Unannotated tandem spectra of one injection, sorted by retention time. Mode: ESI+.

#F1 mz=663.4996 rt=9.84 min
128.033 3
334.236 2
403.264 1
421.270 11
422.279 3
495.270 2
551.338 2
558.456 2
576.467 7
577.469 6
578.472 1
602.516 1
625.420 2
627.441 4
628.458 1
645.485 2
646.493 2
660.533 2
663.498 100

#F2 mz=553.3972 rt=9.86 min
80.949 2
263.204 6
312.176 4
313.184 100
314.186 17
315.181 9
550.635 8
551.637 4
553.396 37

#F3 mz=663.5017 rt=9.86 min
403.264 2
421.274 11
495.274 6
551.338 4
558.457 3
576.471 12
577.470 10
602.527 2
625.432 4
627.437 7
628.441 3
645.499 4
646.505 3
663.499 100

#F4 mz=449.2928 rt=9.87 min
80.948 3
149.027 5
184.892 7
187.040 11
244.850 3
447.297 4
449.293 100

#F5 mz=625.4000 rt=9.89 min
393.977 3
413.982 3
415.976 2
455.993 2
475.999 2
477.990 4
540.012 13
541.014 3
558.021 3
622.036 100
623.038 25
625.400 7

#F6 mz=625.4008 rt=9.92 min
393.975 3
413.981 2
455.993 3
475.998 3
477.996 5
540.011 12
541.017 2
558.022 4
622.036 100
623.039 24
625.400 6

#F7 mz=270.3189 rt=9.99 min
102.130 4
186.223 29
187.228 8
254.248 8
256.273 4
270.319 100

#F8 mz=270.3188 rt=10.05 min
100.117 4
184.206 10
186.223 42
254.248 6
270.318 100

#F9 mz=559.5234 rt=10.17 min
184.891 8
216.922 6
226.954 5
264.271 37
265.273 9
282.283 19
284.824 6
559.524 100

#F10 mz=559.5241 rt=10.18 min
80.949 9
158.966 5
184.892 13
216.925 6
218.923 5
264.270 25
265.271 10
282.284 5
346.793 4
559.525 100

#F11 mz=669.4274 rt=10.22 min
198.866 3
216.925 3
667.496 56
669.427 100

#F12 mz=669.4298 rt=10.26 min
80.948 5
216.927 4
218.925 5
667.497 17
669.429 100

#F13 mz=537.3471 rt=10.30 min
80.949 3
90.981 2
158.967 2
184.886 2
281.302 4
282.282 19
283.290 3
299.305 4
363.789 2
499.277 3
534.383 2
537.346 100

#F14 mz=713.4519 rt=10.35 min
216.926 3
713.453 100

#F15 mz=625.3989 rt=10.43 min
331.957 2
393.973 4
415.979 2
455.991 3
475.997 2
477.993 6
540.010 13
541.012 2
558.023 3
622.035 100
623.038 25
625.399 15

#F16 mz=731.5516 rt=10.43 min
80.949 5
226.951 6
242.851 4
699.494 3
731.553 100

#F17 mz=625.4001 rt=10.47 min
475.999 3
477.996 4
540.012 11
541.012 2
558.023 4
622.035 100
623.038 25
625.398 16

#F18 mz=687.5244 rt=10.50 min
216.927 5
226.952 6
685.441 100
687.526 75

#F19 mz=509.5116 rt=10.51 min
80.949 5
90.978 16
158.962 6
184.894 9
226.219 20
253.267 31
254.250 79
255.252 15
271.278 18
272.282 5
281.290 6
282.282 100
283.284 21
299.308 17
310.314 19
311.315 5
507.327 7
509.516 6

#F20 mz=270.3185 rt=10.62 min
85.102 4
102.130 9
184.208 3
186.224 34
187.226 3
254.243 3
270.318 100

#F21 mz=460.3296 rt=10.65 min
80.950 4
90.979 3
128.955 2
158.965 4
194.029 14
195.037 9
196.038 2
242.856 2
460.330 100

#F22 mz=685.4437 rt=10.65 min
158.965 7
216.927 8
218.921 8
226.954 4
685.444 100

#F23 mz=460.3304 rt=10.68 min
80.950 3
90.979 5
184.890 4
194.029 14
195.034 10
226.954 2
457.319 3
460.329 100

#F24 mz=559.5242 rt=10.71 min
80.949 4
90.977 6
184.891 5
216.927 7
218.921 5
226.955 11
313.272 3
557.507 3
559.523 100

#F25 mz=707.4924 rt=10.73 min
80.950 4
216.924 6
226.957 6
359.262 5
639.501 100
640.506 53
641.506 8

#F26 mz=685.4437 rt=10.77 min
216.928 4
218.918 5
226.956 9
685.443 100

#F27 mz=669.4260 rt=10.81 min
90.977 3
158.965 3
216.927 5
218.925 4
226.956 6
669.427 100

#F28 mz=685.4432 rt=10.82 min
216.925 8
226.954 8
685.444 100

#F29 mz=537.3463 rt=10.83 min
82.946 2
90.978 4
158.964 3
216.923 2
226.958 1
266.289 2
281.302 3
282.283 14
283.283 3
284.299 3
299.309 3
522.526 3
537.345 100

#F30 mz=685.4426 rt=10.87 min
685.443 100

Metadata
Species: Homo sapiens
Instrument: maXis
Preparation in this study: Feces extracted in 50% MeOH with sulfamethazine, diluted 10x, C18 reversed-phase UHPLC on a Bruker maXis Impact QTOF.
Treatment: with buffer
Method: C18 RP-UHPLC, Bruker maXis Impact
Clinical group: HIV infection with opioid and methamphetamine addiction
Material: feces
Extract: 50% methanol
Data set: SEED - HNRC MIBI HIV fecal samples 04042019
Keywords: CMI, SEED, HIV, fecal, Human
